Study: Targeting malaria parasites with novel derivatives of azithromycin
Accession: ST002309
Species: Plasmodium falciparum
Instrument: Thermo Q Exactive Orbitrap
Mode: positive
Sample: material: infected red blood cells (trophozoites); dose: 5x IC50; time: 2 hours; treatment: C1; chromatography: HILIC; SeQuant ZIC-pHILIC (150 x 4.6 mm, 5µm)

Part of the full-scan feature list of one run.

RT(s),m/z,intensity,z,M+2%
223,715.508,1.9e5,-,-
223,874.782,1.9e5,-,-
224,767.537,8.8e5,-,-
224,752.560,6.3e5,1,-
224,87.735,4.6e5,-,-
224,794.567,7.6e5,-,-
224,770.563,4.9e5,-,-
224,429.373,3.3e5,-,-
224,613.271,1.8e5,-,-
225,836.614,2.2e6,1,23
225,742.530,1.1e6,1,-
225,738.506,8.3e5,1,-
225,86.952,3.3e5,-,-
226,806.568,1.7e6,1,-
226,750.539,5.6e5,-,-
226,814.624,4.0e5,1,-
226,89.842,3.1e5,-,-
226,804.551,2.7e5,-,-
226,90.066,2.6e5,-,-
227,808.584,5.8e6,-,-
227,834.599,1.4e6,1,-
227,744.545,1.2e6,-,-
227,391.284,8.8e5,-,-
227,331.254,2.2e5,-,-
228,812.613,2.0e6,-,-
228,740.521,1.7e6,1,-
228,773.587,5.2e5,-,-
228,802.627,2.1e5,-,-
229,768.550,1.2e6,-,-
229,791.627,7.4e5,-,-
229,717.525,6.3e5,-,-
229,714.506,4.9e5,-,-
229,832.583,4.6e5,1,-
229,89.842,3.1e5,-,-
229,798.599,2.6e5,-,-
230,810.598,4.4e6,1,-
230,776.608,4.6e5,-,-
230,760.439,3.9e5,-,-
230,276.728,3.4e5,-,-
230,760.767,2.3e5,-,-
230,87.287,2.1e5,-,-
231,784.583,8.6e6,1,-
231,782.568,7.7e6,1,-
231,719.540,1.6e6,-,-
231,813.617,8.0e5,-,-
231,87.176,4.7e5,-,-
231,86.952,4.5e5,-,-
231,730.583,2.5e5,-,-
232,760.584,7.3e7,1,15
232,788.614,2.1e7,1,-
232,758.568,1.8e7,1,-
232,734.569,1.3e7,-,-
232,732.553,5.1e6,1,-
232,746.566,3.1e6,1,-
232,809.588,2.8e6,-,-
232,756.552,2.0e6,1,-
232,87.624,1.2e6,-,-
232,87.400,9.5e5,-,-
232,730.535,6.9e5,-,-
232,739.606,6.8e5,-,-
232,87.735,6.0e5,-,-
232,745.550,5.4e5,-,-
232,87.511,4.4e5,-,-
232,724.526,3.1e5,-,-
232,87.063,1.9e5,-,-
233,786.599,1.7e7,1,-
233,774.599,3.1e6,1,-
233,780.551,2.4e6,1,-
233,716.519,1.4e6,-,-
233,772.580,9.0e5,-,-
233,745.557,5.6e5,-,-
233,190.144,3.7e5,-,-
234,785.653,4.1e5,-,-
234,690.505,3.1e5,-,-
235,713.582,3.6e5,-,-
235,759.629,2.0e5,-,-
236,376.342,2.2e7,1,3
236,359.315,9.2e6,-,-
236,341.305,2.9e6,1,-
236,87.735,5.2e5,-,-
236,419.348,4.1e5,-,-
236,754.536,3.8e5,-,-
236,257.247,3.5e5,-,-
236,313.273,6.6e6,-,-
236,735.572,6.1e6,1,-
236,718.537,3.5e6,-,-
236,720.549,1.2e6,1,-
236,787.668,7.2e5,-,-
236,267.172,7.0e5,-,-
236,816.704,6.7e5,1,-
236,267.268,4.3e5,-,-
236,448.306,3.7e5,-,-
236,771.570,3.1e5,-,-
237,811.669,7.0e5,-,-
237,422.348,4.2e5,-,-
237,740.610,3.7e5,-,-
237,796.584,3.1e5,-,-
237,704.520,2.8e5,-,-
238,813.684,2.5e6,1,-
238,360.319,2.2e6,-,-
238,706.537,1.4e6,1,-
238,239.237,7.6e5,-,-
238,338.342,6.3e5,-,-
238,279.159,2.3e5,-,-
239,331.284,2.3e7,1,3
239,404.373,8.4e5,-,-
239,320.279,6.4e5,-,-
239,391.316,5.5e5,-,-
240,348.311,3.8e7,1,3
240,683.543,2.7e6,1,-
240,815.698,1.5e6,-,-
240,390.321,3.7e5,-,-
240,392.287,2.7e5,-,-
240,184.075,2.2e5,-,-
241,711.574,2.1e6,-,-
241,361.322,3.9e5,-,-
241,93.957,2.9e5,-,-
241,362.326,2.5e5,-,-
242,737.578,3.9e5,-,-
242,86.952,3.0e5,-,-
243,314.277,1.4e6,-,-
243,732.609,2.9e5,-,-
244,404.207,5.8e6,1,-
244,703.574,5.6e6,1,17
244,387.180,2.8e6,1,-
244,432.238,5.6e5,-,-
245,689.559,5.2e5,-,-
245,303.253,4.9e5,-,-
245,789.556,1.9e5,-,-
246,730.533,4.7e5,1,-
246,769.555,3.5e5,-,-
246,729.589,3.4e5,-,-
247,87.735,4.2e5,-,-
247,315.174,3.8e5,-,-
247,616.398,2.5e5,-,-
247,701.558,7.3e5,1,-
247,372.753,5.7e5,-,-
247,423.266,4.6e5,-,-
247,714.603,3.8e5,-,-
247,406.213,2.8e5,-,-
248,681.518,3.5e5,-,-
248,687.577,3.0e5,-,-
249,675.542,7.2e5,-,-
249,731.604,6.3e5,-,-
249,93.958,5.9e5,-,-
249,94.069,3.1e5,-,-
250,423.314,8.8e7,2,-
250,845.620,1.0e7,1,15
250,424.819,3.3e6,-,-
250,425.320,6.9e5,-,-
250,86.952,2.6e5,-,-
252,812.675,2.4e5,-,-
253,105.827,4.1e5,-,-
253,676.545,3.8e5,-,-
253,350.759,2.4e5,-,-
254,423.255,7.5e5,-,-
254,848.629,3.5e5,-,-
254,690.505,2.1e5,-,-
255,316.321,4.1e5,-,-
255,690.561,2.3e5,-,-
256,224.186,8.8e5,-,-
257,207.159,1.8e6,1,-
257,423.407,4.1e5,-,-
257,373.255,3.5e5,-,-
257,801.684,2.6e5,-,-
257,789.555,1.9e5,-,-
258,423.374,5.8e5,-,-
258,94.069,2.6e5,-,-
258,524.371,1.9e6,-,-
258,87.735,3.2e5,-,-
258,796.585,2.4e5,-,-
258,662.573,2.4e5,-,-
258,480.345,2.3e5,-,-
258,87.511,2.2e5,-,-
259,522.356,6.0e5,1,-
259,252.180,4.4e5,-,-
260,794.568,4.2e5,-,-
260,87.176,1.8e5,-,-
261,496.340,1.4e6,-,-
261,525.375,6.0e5,-,-
261,391.316,4.7e5,-,-
261,235.154,3.6e5,-,-
261,754.535,2.5e5,-,-
261,546.353,2.2e5,-,-
263,87.735,2.9e5,-,-
263,795.575,2.6e5,-,-
263,817.708,2.2e5,-,-
263,1112.842,2.1e5,-,-
264,497.343,4.1e5,-,-
264,423.221,2.9e5,-,-
264,520.338,2.7e5,-,-
264,538.520,2.0e5,-,-
265,288.290,3.5e5,-,-
265,788.554,2.8e5,-,-
265,466.329,2.6e5,-,-
265,717.587,2.0e5,-,-
267,423.237,3.1e5,-,-
268,405.377,2.4e5,-,-
268,760.726,2.0e5,-,-
269,303.253,4.0e5,-,-
269,642.602,3.1e5,-,-
269,587.544,2.1e5,-,-
269,400.244,2.0e5,-,-
269,476.307,2.4e5,-,-
270,876.800,3.0e5,-,-
270,373.255,2.7e5,-,-
270,282.279,1.7e5,-,-
271,740.609,3.7e5,-,-
271,453.845,3.7e5,-,-
271,687.576,2.2e5,-,-
271,753.562,1.8e5,-,-
272,712.578,8.9e5,-,-
272,432.280,3.5e5,-,-
272,648.629,2.3e5,-,-
272,692.526,2.1e5,-,-
272,234.133,1.7e5,-,-
272,383.217,1.7e5,-,-
274,688.508,2.5e5,-,-
274,239.139,2.4e5,-,-
274,877.803,1.8e5,-,-
275,86.952,1.9e5,-,-
275,832.584,1.7e5,-,-
276,341.262,1.9e6,-,-
276,172.133,9.7e5,-,-
276,388.254,4.1e5,-,-
276,276.728,2.5e5,-,-
276,256.118,2.1e5,-,-
277,679.511,5.6e6,1,11
277,416.306,1.9e6,2,-
277,351.250,4.1e5,2,-
277,725.555,2.5e5,-,-
278,340.259,1.8e7,2,-
278,696.537,8.3e5,1,-
278,344.228,3.1e5,-,-
278,341.764,2.8e5,-,-
278,701.495,2.3e5,-,-
278,413.289,2.3e5,-,-
278,331.252,2.2e5,-,-
278,383.330,1.7e5,-,-
278,792.557,1.7e5,-,-
279,453.344,3.1e7,1,4
279,470.370,7.3e6,1,4
279,413.791,3.7e5,-,-
280,231.170,2.2e6,1,-
280,475.325,7.9e5,-,-
280,300.203,6.5e5,2,-
280,599.401,6.0e5,-,-
280,393.223,5.1e5,-,-
280,217.107,4.1e5,-,-
280,636.336,3.7e5,-,-
280,171.102,2.2e5,-,-
280,227.677,1.9e5,-,-
280,235.117,1.9e5,-,-
281,227.175,1.7e7,1,1
281,373.233,2.9e6,1,-
281,195.123,1.1e6,1,-
281,530.282,9.0e5,-,-
281,476.250,8.6e5,-,-
281,239.149,6.7e5,-,-
281,256.176,5.0e5,-,-
281,308.568,2.9e5,3,-
281,173.081,1.8e5,-,-
281,212.149,1.8e5,-,-
281,462.349,7.8e5,2,-
281,226.180,1.7e5,-,-
282,353.266,6.9e6,1,3
282,381.297,3.4e6,1,4
283,685.549,2.5e5,-,-
284,166.050,3.5e5,-,-
285,617.511,1.8e5,-,-
285,648.628,1.7e5,-,-
286,212.095,7.2e6,1,5
286,349.265,1.0e6,2,-
286,87.624,3.1e5,-,-
286,405.376,2.1e5,-,-
286,356.279,2.0e5,-,-
287,749.516,1.9e5,-,-
288,171.113,4.8e5,-,-
289,642.602,2.3e5,-,-
290,375.262,4.8e6,2,-
292,431.813,1.9e5,-,-
304,369.352,2.4e5,-,-
305,615.404,1.9e5,1,-
323,234.077,4.1e5,1,-
333,316.321,2.6e6,1,-
340,288.290,1.5e6,1,-
345,151.097,4.5e5,-,-
346,876.800,2.0e5,1,-
356,168.123,1.8e5,-,-
361,446.846,1.7e5,-,-
365,526.884,2.2e5,-,-
385,380.901,1.7e5,-,-
392,716.830,1.8e5,-,-
397,210.080,3.6e6,1,5
397,123.055,4.4e5,1,-
398,174.149,1.5e6,1,-
399,800.812,1.7e5,-,-
420,227.175,8.2e5,1,-
421,318.900,2.3e5,-,-
423,151.097,1.9e5,1,-
427,234.918,4.6e5,1,-
428,232.061,1.9e5,-,-
432,274.910,2.8e5,-,-
432,296.918,2.2e5,-,-
437,144.138,3.0e5,1,-
437,223.097,2.1e5,-,-
443,149.023,9.1e5,-,-
443,239.139,2.1e5,-,-
443,279.159,2.0e5,-,-
443,192.138,1.7e5,-,-
444,195.065,4.3e5,1,-
444,340.882,2.1e5,-,-
444,177.055,2.0e5,-,-
444,234.134,1.9e5,-,-
445,195.123,2.0e5,-,-
445,431.311,7.4e5,2,-
447,453.429,4.0e5,-,-
447,404.233,3.1e5,-,-
448,475.326,2.5e7,1,5
448,231.170,3.0e5,-,-
449,453.344,2.1e8,1,4
449,227.175,8.9e7,1,1
449,679.511,8.9e7,1,10
449,470.370,5.1e7,1,5
449,701.493,3.2e7,1,9
449,696.537,1.4e7,1,11
449,249.157,2.4e6,-,-
449,362.241,1.0e6,2,-
449,113.334,9.0e5,-,-
449,498.402,6.8e5,-,-
449,272.233,5.5e5,-,-
449,100.112,4.8e5,-,-
449,168.123,4.0e5,-,-
449,453.087,3.8e5,2,-
449,169.876,2.1e5,-,-
450,351.250,1.1e7,2,-
450,453.845,3.9e6,1,-
450,355.063,8.6e5,-,-
450,151.096,8.2e5,-,-
450,464.838,8.2e5,-,-
450,464.334,8.2e5,-,-
450,209.165,8.0e5,-,-
450,227.677,4.2e5,-,-
450,724.569,3.7e5,-,-
450,343.306,2.1e5,-,-
451,340.259,1.1e8,2,-
451,174.149,2.5e7,1,-
451,232.061,6.5e6,1,4
451,123.055,2.5e6,-,-
451,530.281,2.2e6,-,-
451,375.261,2.0e6,2,-
451,476.250,1.4e6,1,-
451,413.288,1.2e6,-,-
451,276.728,1.1e6,2,-
451,298.096,1.0e6,-,-
451,331.254,8.1e5,2,-
451,428.410,7.9e5,-,-
451,217.107,4.6e5,-,-
451,276.269,4.3e5,-,-
451,430.322,3.3e5,-,-
451,599.402,3.2e5,-,-
451,226.180,3.0e5,-,-
451,526.372,3.0e5,-,-
451,85.064,2.9e5,-,-
451,233.149,2.6e5,-,-
451,294.036,1.7e5,-,-
452,210.079,6.9e7,1,4
452,255.137,1.4e6,-,-
452,229.155,6.4e5,-,-
452,400.379,4.1e5,-,-
452,239.139,2.3e5,-,-
452,100.076,2.1e5,-,-
456,144.982,1.7e5,-,-
468,269.161,3.1e5,-,-
469,170.081,2.4e5,1,-
469,134.081,2.3e5,-,-
471,139.073,8.5e5,1,-
471,171.099,5.2e5,-,-
485,219.134,1.9e5,1,-
485,223.097,1.8e5,-,-
487,617.406,7.7e5,-,-
489,637.385,1.3e6,1,11
489,615.403,6.7e6,1,-
489,531.256,2.0e5,-,-
489,618.406,2.0e5,1,-
494,247.144,2.1e5,1,-
501,800.812,2.6e5,-,-
511,247.111,2.2e5,1,-
515,272.295,2.1e5,1,-
515,302.150,7.5e5,1,-
515,215.139,4.7e5,-,-
515,279.159,1.7e5,-,-
520,446.845,2.6e5,-,-
533,705.838,1.7e5,-,-
540,414.235,3.1e5,1,-
542,968.776,1.7e5,-,-
543,141.114,2.7e6,1,-
545,130.159,8.1e5,-,-
545,758.821,1.7e5,1,-
549,716.830,2.6e5,-,-
